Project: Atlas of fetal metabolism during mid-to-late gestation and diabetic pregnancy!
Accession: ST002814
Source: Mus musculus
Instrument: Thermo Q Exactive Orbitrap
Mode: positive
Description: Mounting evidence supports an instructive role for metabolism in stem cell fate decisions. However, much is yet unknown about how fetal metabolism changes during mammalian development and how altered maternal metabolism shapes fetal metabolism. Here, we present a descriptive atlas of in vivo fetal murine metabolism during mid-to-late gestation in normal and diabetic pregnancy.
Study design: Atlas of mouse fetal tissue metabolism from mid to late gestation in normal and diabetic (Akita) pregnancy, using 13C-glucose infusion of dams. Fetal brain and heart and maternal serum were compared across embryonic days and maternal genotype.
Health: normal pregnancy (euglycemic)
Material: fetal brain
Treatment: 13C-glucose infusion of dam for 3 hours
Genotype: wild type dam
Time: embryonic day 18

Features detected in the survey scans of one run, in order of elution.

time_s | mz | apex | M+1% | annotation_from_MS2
85 | 504.3218 | 1.1e7 | 31 |
85 | 654.3293 | 3.3e6 | 38 |
85 | 836.5406 | 6.5e5 | 58 |
85 | 801.5491 | 3.4e5 | - |
85 | 884.5398 | 3.3e5 | - |
85 | 672.3398 | 3.1e5 | - |
88 | 808.5812 | 2.5e6 | 48 |
88 | 810.5969 | 1.4e6 | 44 | PC 38:4, C46H84NO8P [M+H]+
88 | 768.5668 | 1.0e6 | 56 |
88 | 638.3345 | 8.9e5 | 33 |
88 | 764.5189 | 7.4e5 | 45 |
88 | 918.5735 | 5.4e5 | 74 |
88 | 680.4778 | 4.6e5 | - |
88 | 748.5241 | 3.9e5 | 58 |
88 | 904.5874 | 3.0e5 | - |
88 | 902.5759 | 3.0e5 | - |
88 | 836.6085 | 2.8e5 | - |
88 | 792.5493 | 2.8e5 | - |
88 | 338.3406 | 2.6e5 | - |
91 | 732.5506 | 1.9e7 | 45 |
91 | 758.5662 | 6.7e6 | 43 |
91 | 782.5660 | 4.9e6 | 52 |
91 | 730.5350 | 4.3e6 | 45 |
91 | 806.5659 | 3.3e6 | 51 | PC 38:6, C46H80NO8P [M+H]+
91 | 310.3090 | 2.7e6 | 20 |
91 | 502.3142 | 1.9e6 | 33 |
91 | 786.5976 | 1.8e6 | 44 |
91 | 780.5506 | 1.6e6 | 55 |
91 | 804.5498 | 1.1e6 | 54 |
91 | 81.3939 | 1.1e6 | - |
91 | 282.3088 | 1.0e6 | 29 |
91 | 832.5816 | 1.0e6 | 62 |
91 | 834.5963 | 7.0e5 | 38 |
91 | 728.5199 | 6.9e5 | 53 |
91 | 754.5345 | 6.7e5 | 58 |
91 | 312.3244 | 6.4e5 | - |
91 | 81.5054 | 4.7e5 | - |
91 | 702.5036 | 4.6e5 | 52 |
91 | 84.2845 | 3.5e5 | - |
91 | 84.6199 | 3.1e5 | - |
91 | 563.6337 | 3.0e5 | - |
91 | 419.3140 | 2.9e5 | - |
91 | 482.4033 | 2.8e5 | - |
91 | 293.1896 | 2.7e5 | - |
91 | 350.3251 | 2.5e5 | - |
91 | 78.2793 | 2.4e5 | - |
91 | 86.9511 | 2.3e5 | - |
91 | 81.1699 | 2.3e5 | - |
91 | 468.1885 | 2.2e5 | - |
91 | 391.2828 | 2.2e5 | - |
91 | 485.2880 | 2.2e5 | - |
91 | 265.2438 | 1.9e5 | - |
91 | 385.2726 | 1.9e5 | - |
91 | 526.4288 | 1.9e5 | - |
94 | 760.5816 | 1.3e7 | 47 | PC 34:1, C42H82NO8P [M+H]+
94 | 706.5352 | 4.7e6 | 45 | PC 30:0, C38H76NO8P [M+H]+
94 | 704.5194 | 4.5e6 | 42 |
94 | 282.2940 | 2.7e6 | - |
94 | 282.2276 | 2.7e6 | 19 |
94 | 282.1523 | 1.9e6 | 21 |
94 | 282.2986 | 1.2e6 | - |
94 | 678.5037 | 1.2e6 | 52 |
94 | 593.5962 | 9.0e5 | 49 |
94 | 282.2522 | 8.1e5 | - |
94 | 247.2410 | 7.3e5 | - |
94 | 84.5085 | 6.2e5 | - |
94 | 563.1954 | 5.7e5 | - |
94 | 170.1169 | 5.3e5 | - |
94 | 282.2378 | 5.2e5 | - |
94 | 466.1737 | 4.9e5 | - |
94 | 140.8853 | 4.9e5 | - |
94 | 394.3511 | 4.8e5 | - |
94 | 718.5362 | 4.7e5 | - |
94 | 280.1369 | 4.6e5 | - |
94 | 156.1377 | 4.5e5 | - |
94 | 778.5344 | 4.5e5 | 68 |
94 | 279.1583 | 4.4e5 | - |
94 | 323.3043 | 4.4e5 | - |
94 | 438.3772 | 4.2e5 | - |
94 | 282.2186 | 3.9e5 | - |
94 | 589.5642 | 3.7e5 | - |
94 | 444.3302 | 3.3e5 | - |
94 | 619.6108 | 3.1e5 | - |
94 | 746.6020 | 3.0e5 | - |
94 | 488.3565 | 2.8e5 | - |
94 | 746.5661 | 2.7e5 | 69 |
94 | 532.3831 | 2.7e5 | - |
94 | 70.0650 | 2.6e5 | - |
94 | 496.4191 | 2.6e5 | - |
94 | 408.3666 | 2.6e5 | - |
94 | 294.2052 | 2.4e5 | - |
94 | 78.5033 | 2.3e5 | - |
94 | 380.3355 | 2.1e5 | - |
94 | 240.2311 | 2.0e5 | - |
94 | 568.5811 | 1.9e5 | - |
94 | 226.2157 | 1.9e5 | - |
97 | 282.2777 | 5.1e8 | 20 |
97 | 563.5487 | 2.4e8 | 39 | C36H71N2O2+
97 | 280.2625 | 1.3e8 | 20 |
97 | 561.5333 | 4.9e7 | 39 |
97 | 299.3043 | 2.5e7 | 19 | C18H39N2O+
97 | 284.2933 | 1.4e7 | 18 |
97 | 297.2887 | 1.4e7 | 19 |
97 | 298.2727 | 5.9e6 | 21 |
97 | 278.2469 | 4.8e6 | 19 |
97 | 296.2570 | 4.5e6 | 21 |
97 | 559.5177 | 3.6e6 | 39 |
97 | 591.5797 | 2.5e6 | 40 |
97 | 756.5506 | 1.1e6 | 50 |
97 | 70.5687 | 9.3e5 | - |
97 | 245.2254 | 8.2e5 | - |
97 | 341.3147 | 5.2e5 | - |
97 | 404.2178 | 5.0e5 | - |
97 | 387.1914 | 4.5e5 | - |
97 | 198.1845 | 4.5e5 | - |
97 | 295.2730 | 4.1e5 | - |
97 | 564.6952 | 3.7e5 | - |
97 | 184.1689 | 3.5e5 | - |
97 | 325.3200 | 3.5e5 | - |
97 | 72.0438 | 3.3e5 | - |
97 | 301.3200 | 3.3e5 | - |
97 | 400.3041 | 3.0e5 | - |
97 | 364.3401 | 2.5e5 | - |
97 | 212.2000 | 2.5e5 | - |
97 | 523.3567 | 2.4e5 | - |
97 | 141.1363 | 2.2e5 | - |
97 | 762.5044 | 2.1e5 | - |
97 | 254.2470 | 2.1e5 | - |
100 | 537.5333 | 2.7e7 | 39 | C34H69N2O2+
100 | 256.2624 | 2.4e7 | 17 |
100 | 404.2052 | 4.9e6 | 25 | C22H30NO6+
100 | 263.2359 | 4.5e6 | 17 | C18H31O+
100 | 535.5179 | 2.9e6 | 39 |
100 | 265.2514 | 2.7e6 | 21 |
100 | 282.2230 | 2.3e6 | 18 |
100 | 282.2907 | 1.7e6 | - |
100 | 294.2416 | 1.6e6 | 18 |
100 | 387.1784 | 1.4e6 | 23 |
100 | 282.4074 | 9.5e5 | - |
100 | 282.2130 | 7.0e5 | - |
100 | 563.3947 | 7.0e5 | 37 |
100 | 280.2090 | 7.0e5 | - |
100 | 280.1405 | 5.3e5 | - |
100 | 270.2416 | 4.4e5 | - |
100 | 243.1820 | 4.3e5 | - |
100 | 83.0849 | 4.0e5 | - |
100 | 563.9151 | 3.4e5 | - |
100 | 320.2547 | 3.1e5 | - |
100 | 71.0851 | 2.6e5 | - |
100 | 812.6052 | 2.5e5 | - |
100 | 182.1534 | 2.3e5 | - |
100 | 396.3095 | 2.2e5 | - |
100 | 91.2855 | 2.2e5 | - |
103 | 228.2313 | 1.9e6 | 16 | C14H30NO+
103 | 509.5018 | 1.7e6 | 41 |
103 | 524.3690 | 1.3e6 | 34 |
103 | 511.5181 | 1.1e6 | 40 |
103 | 316.2832 | 8.9e5 | 27 |
103 | 481.4709 | 7.7e5 | - |
103 | 282.3032 | 7.2e5 | - |
103 | 282.2472 | 6.6e5 | - |
103 | 314.2678 | 6.3e5 | - |
103 | 310.2361 | 5.3e5 | - |
103 | 703.5722 | 5.0e5 | - |
103 | 273.2890 | 4.5e5 | - |
103 | 419.1681 | 4.3e5 | - |
103 | 219.1864 | 4.3e5 | - |
103 | 225.1478 | 4.0e5 | - |
103 | 316.3195 | 3.9e5 | - |
103 | 292.2257 | 3.8e5 | - |
103 | 454.2913 | 3.5e5 | - |
103 | 283.1163 | 2.9e5 | - |
103 | 142.1221 | 2.6e5 | - |
103 | 436.1947 | 2.5e5 | - |
103 | 526.2906 | 2.5e5 | - |
103 | 403.1733 | 2.4e5 | - |
103 | 420.1998 | 2.2e5 | - |
103 | 210.1844 | 2.2e5 | - |
103 | 347.2888 | 2.1e5 | - |
103 | 70.8197 | 1.9e5 | - |
103 | 308.2205 | 1.9e5 | - |
106 | 258.2781 | 7.6e6 | 18 |
106 | 496.3377 | 5.1e6 | 25 | LPC 16:0, C24H50NO7P [M+H]+
106 | 163.1322 | 2.9e6 | 10 |
106 | 288.2882 | 1.6e6 | 23 |
106 | 200.2002 | 9.9e5 | - |
106 | 522.3536 | 7.8e5 | - |
106 | 312.2518 | 6.1e5 | 31 |
106 | 292.2389 | 5.0e5 | - |
106 | 276.2314 | 4.9e5 | - |
106 | 540.5522 | 4.0e5 | - |
106 | 328.2469 | 2.6e5 | - |
106 | 172.1689 | 2.2e5 | - |
106 | 507.4869 | 2.1e5 | - |
106 | 228.1948 | 2.0e5 | - |
109 | 227.1633 | 1.4e6 | - |
109 | 282.1492 | 1.3e6 | - |
109 | 186.1482 | 6.8e5 | - |
109 | 264.2080 | 4.3e5 | - |
109 | 262.2002 | 3.7e5 | - |
109 | 494.3223 | 3.5e5 | - |
109 | 280.2142 | 3.4e5 | - |
109 | 272.2573 | 2.1e5 | - |
109 | 200.1637 | 1.9e5 | - |
109 | 109.1011 | 1.9e5 | - |
109 | 300.2885 | 1.9e5 | - |
112 | 230.2470 | 1.7e7 | 15 |
112 | 172.1326 | 2.1e6 | 8 | C9H18NO2+
112 | 241.1900 | 1.3e6 | - |
112 | 282.2184 | 5.3e5 | - |
112 | 209.1529 | 4.5e5 | - |
112 | 170.1533 | 4.0e5 | - |
112 | 468.3067 | 2.8e5 | - |
112 | 212.1637 | 2.6e5 | - |
112 | 244.2265 | 2.3e5 | - |
112 | 207.1372 | 2.0e5 | - |
112 | 183.1010 | 1.8e5 | - |
115 | 135.1011 | 2.0e6 | - |
115 | 300.2003 | 6.7e5 | - |
115 | 165.1116 | 4.8e5 | - |
115 | 152.1275 | 4.4e5 | - |
115 | 229.1903 | 4.2e5 | - |
115 | 182.1381 | 3.8e5 | - |
115 | 190.1432 | 3.5e5 | - |
115 | 344.2263 | 2.9e5 | - |
118 | 185.1166 | 8.0e5 | - |
118 | 256.1744 | 6.6e5 | - |
118 | 239.1479 | 4.5e5 | - |
118 | 302.1950 | 3.9e5 | - |
118 | 282.3130 | 3.5e5 | - |
118 | 230.1390 | 2.7e5 | - |
118 | 215.1748 | 1.8e5 | - |
120 | 192.1589 | 4.1e7 | 10 | Triisopropanolamine, C9H21NO3 [M+H]+
120 | 201.1591 | 1.9e7 | 11 |
120 | 247.1657 | 1.5e6 | 14 |
120 | 184.1327 | 1.4e6 | - |
120 | 195.1221 | 1.0e6 | - |
120 | 143.1062 | 9.0e5 | - |
120 | 167.1061 | 8.5e5 | 11 |
120 | 256.1300 | 8.3e5 | - |
120 | 174.1483 | 7.4e5 | - |
120 | 239.1380 | 7.2e5 | - | C12H19N2O3+
120 | 223.1409 | 5.5e5 | - |
120 | 202.1431 | 3.6e5 | - |
120 | 204.1224 | 3.2e5 | - |
120 | 153.0904 | 2.5e5 | - |
120 | 174.1118 | 2.3e5 | - |
120 | 220.1535 | 2.3e5 | - |
120 | 252.1431 | 2.2e5 | - |
120 | 155.1060 | 2.2e5 | - |
120 | 217.1540 | 2.0e5 | - |
124 | 304.2596 | 1.2e6 | - |
124 | 114.0912 | 4.6e5 | - |
124 | 302.2442 | 4.0e5 | 21 |
124 | 327.3356 | 1.9e5 | 22 |
127 | 313.3198 | 3.5e5 | 19 |
127 | 190.1067 | 3.1e5 | 10 | C8H16NO4+
127 | 172.1155 | 1.9e5 | - |
130 | 385.3408 | 4.8e5 | 25 |
130 | 188.1275 | 4.2e5 | - |
130 | 342.3098 | 3.6e5 | 25 |
130 | 192.0682 | 1.8e5 | - |
133 | 198.0519 | 1.6e6 | 5 |
133 | 181.0254 | 9.1e5 | - |
133 | 222.0517 | 2.3e5 | - |
140 | 298.0955 | 1.8e6 | 13 |
146 | 148.0422 | 6.1e5 | 6 | C5H10NO2S+
149 | 123.0551 | 3.5e6 | 9 |
155 | 144.9817 | 3.3e5 | 5 |
158 | 246.1690 | 1.9e5 | 12 |
162 | 153.0653 | 1.2e6 | 8 | C7H8N2O2 [M+H]+
162 | 146.0265 | 8.5e5 | - | C5H8NO2S+
165 | 250.0925 | 2.0e5 | 11 |
168 | 304.2985 | 2.2e5 | 23 |
171 | 234.0762 | 1.3e6 | 7 |
184 | 232.1535 | 8.0e5 | 18 |
191 | 283.1025 | 2.7e5 | 12 |
194 | 151.0609 | 2.0e5 | 6 |
197 | 220.1127 | 2.4e5 | 27 |
204 | 242.0989 | 1.6e6 | 9 | pantothenic acid, C9H17NO5 [M+Na]+
204 | 134.0266 | 2.4e5 | 6 |
207 | 220.1170 | 1.6e7 | 10 | pantothenic acid, C9H17NO5 [M+H]+
207 | 268.1028 | 8.9e5 | 12 | C10H13N5O4 [M+H]+
210 | 202.1067 | 2.5e5 | 12 | C9H16NO4+
213 | 323.1798 | 2.5e5 | 13 |
217 | 258.1074 | 2.5e5 | 11 |
220 | 132.0652 | 5.8e5 | 8 | C5H10NO3+
220 | 168.0319 | 2.7e5 | - |
223 | 136.0614 | 9.9e5 | 5 |
233 | 114.0661 | 5.6e6 | 5 |
233 | 141.0654 | 1.4e6 | 6 | C6H9N2O2+
233 | 166.0725 | 7.0e5 | 7 |
233 | 218.1379 | 4.4e5 | - |
236 | 158.1170 | 1.8e6 | 8 | C8H16NO2+
239 | 166.0856 | 3.1e7 | 10 | C9H12NO2+
239 | 120.0806 | 3.6e6 | 8 |
239 | 377.1723 | 5.9e5 | 15 |
239 | 229.1537 | 2.2e5 | 13 |
242 | 241.1536 | 5.2e5 | 13 |
242 | 226.0813 | 4.3e5 | 8 |
242 | 166.0784 | 2.0e5 | - |
245 | 298.1132 | 4.7e5 | 11 |
252 | 137.0803 | 5.2e5 | 5 |
255 | 302.1233 | 3.6e5 | 14 |
258 | 88.0759 | 5.9e5 | 5 |
258 | 240.1080 | 3.0e5 | 12 |
261 | 137.0453 | 6.0e6 | 6 |
265 | 268.1392 | 1.4e6 | 13 |
265 | 219.0966 | 5.1e5 | 26 |
265 | 228.0969 | 4.6e5 | 13 |
265 | 343.1880 | 3.9e5 | 16 |
265 | 112.0505 | 3.9e5 | 5 |
265 | 262.1637 | 2.7e5 | 14 |
265 | 193.0941 | 1.9e5 | - |
268 | 132.1015 | 2.6e7 | 0 | C6H14NO2+
268 | 144.1014 | 3.0e6 | 7 | C7H14NO2+
268 | 209.0912 | 2.0e6 | 11 | Kynurenine, C10H12N2O3 [M+H]+
268 | 133.1048 | 2.0e6 | 3 |
268 | 162.0754 | 1.1e6 | - | Glutamic acid gamma methyl ester, C6H11NO4 [M+H]+
268 | 86.0967 | 8.9e5 | 6 |
268 | 159.0271 | 5.5e5 | 6 |
268 | 231.0730 | 2.6e5 | 12 |
268 | 217.0674 | 2.2e5 | 9 |
271 | 163.0788 | 2.4e5 | - |
271 | 164.0823 | 2.3e5 | - |
274 | 204.1544 | 2.2e5 | 15 |
274 | 204.1322 | 2.1e5 | - |
274 | 132.1176 | 2.0e5 | 7 |
274 | 370.2319 | 1.8e5 | 22 |
277 | 204.1222 | 3.6e7 | 15 | C9H18NO4+
277 | 121.0717 | 3.1e6 | 6 |
284 | 86.0967 | 9.5e5 | - |
284 | 118.0532 | 2.0e5 | - |
284 | 204.0916 | 2.0e5 | - |
284 | 204.1300 | 2.0e5 | - |
284 | 132.0857 | 1.8e5 | 8 |
287 | 118.0708 | 4.0e5 | 8 |
287 | 286.0955 | 2.5e5 | - |
290 | 118.0517 | 4.8e5 | - |
290 | 150.0093 | 1.9e5 | - |
290 | 150.0640 | 1.9e5 | - |
293 | 118.0860 | 6.7e7 | 5 |
293 | 150.0577 | 2.8e7 | 0 | Methionine, C5H11NO2S [M+H]+
293 | 133.0313 | 2.0e6 | 6 |
293 | 151.0611 | 1.7e6 | 2 |
293 | 86.0967 | 7.2e5 | - |
293 | 189.0862 | 6.1e5 | 12 | Aceglutamide, C7H12N2O4 [M+H]+
293 | 291.0686 | 4.0e5 | 14 |
293 | 104.0529 | 3.5e5 | 6 |
293 | 119.0831 | 2.6e5 | - |
293 | 151.0573 | 2.1e5 | - |
296 | 248.1481 | 9.0e5 | 19 | CAR 4:0;O, C11H21NO5 [M+H]+
296 | 269.0867 | 6.1e5 | 14 |
296 | 118.1005 | 5.0e5 | 5 |
296 | 118.0816 | 4.3e5 | - |
296 | 361.1443 | 3.9e5 | 14 |
296 | 118.0826 | 3.2e5 | - |
296 | 150.0515 | 2.1e5 | - |
296 | 150.0787 | 1.9e5 | - |
300 | 227.0781 | 6.9e5 | 12 |
303 | 148.0598 | 3.7e5 | 8 |
303 | 118.1196 | 3.2e5 | - |
303 | 473.1758 | 2.9e5 | 27 |
303 | 118.0988 | 2.6e5 | 10 |
303 | 243.0519 | 2.4e5 | 16 |
306 | 205.0964 | 1.0e7 | 12 | C11H13N2O2+
306 | 188.0699 | 3.6e6 | 11 |
306 | 119.0895 | 2.2e6 | - |
306 | 409.1851 | 6.3e5 | 23 | C22H25N4O4+
306 | 416.1830 | 5.2e5 | 21 |
306 | 118.0891 | 4.8e5 | - |
306 | 146.0595 | 2.8e5 | 16 |
306 | 118.0915 | 2.7e5 | - |
306 | 229.1537 | 2.3e5 | 14 |
309 | 139.0497 | 1.3e6 | 6 |
312 | 138.0545 | 5.0e6 | 7 |
312 | 157.0602 | 5.6e5 | 7 |
315 | 201.0515 | 1.2e6 | 5 |
315 | 223.0332 | 3.5e5 | 8 |
315 | 315.1569 | 3.5e5 | 12 |
318 | 134.1171 | 5.4e5 | 7 |
318 | 194.0475 | 2.5e5 | 10 |
322 | 175.0707 | 3.1e5 | 9 |
322 | 455.1785 | 2.4e5 | 17 |
325 | 244.0919 | 3.0e6 | 9 |
325 | 148.0962 | 1.4e6 | 6 |
325 | 112.0505 | 8.5e5 | 4 |
325 | 487.1761 | 6.1e5 | 21 |
328 | 104.0706 | 2.0e6 | 5 |
328 | 127.0499 | 3.7e5 | 5 |
328 | 266.0735 | 2.6e5 | 10 |
334 | 282.1184 | 9.5e5 | 10 |
334 | 72.0812 | 7.6e5 | 5 |
334 | 194.0839 | 4.9e5 | - |
334 | 329.1725 | 3.8e5 | 9 |
334 | 319.1121 | 3.5e5 | 12 |
334 | 173.0914 | 3.1e5 | 10 |
337 | 130.0859 | 1.6e7 | 0 | C6H12NO2+
337 | 131.0892 | 1.3e6 | 3 |
337 | 341.1724 | 7.8e5 | 13 |
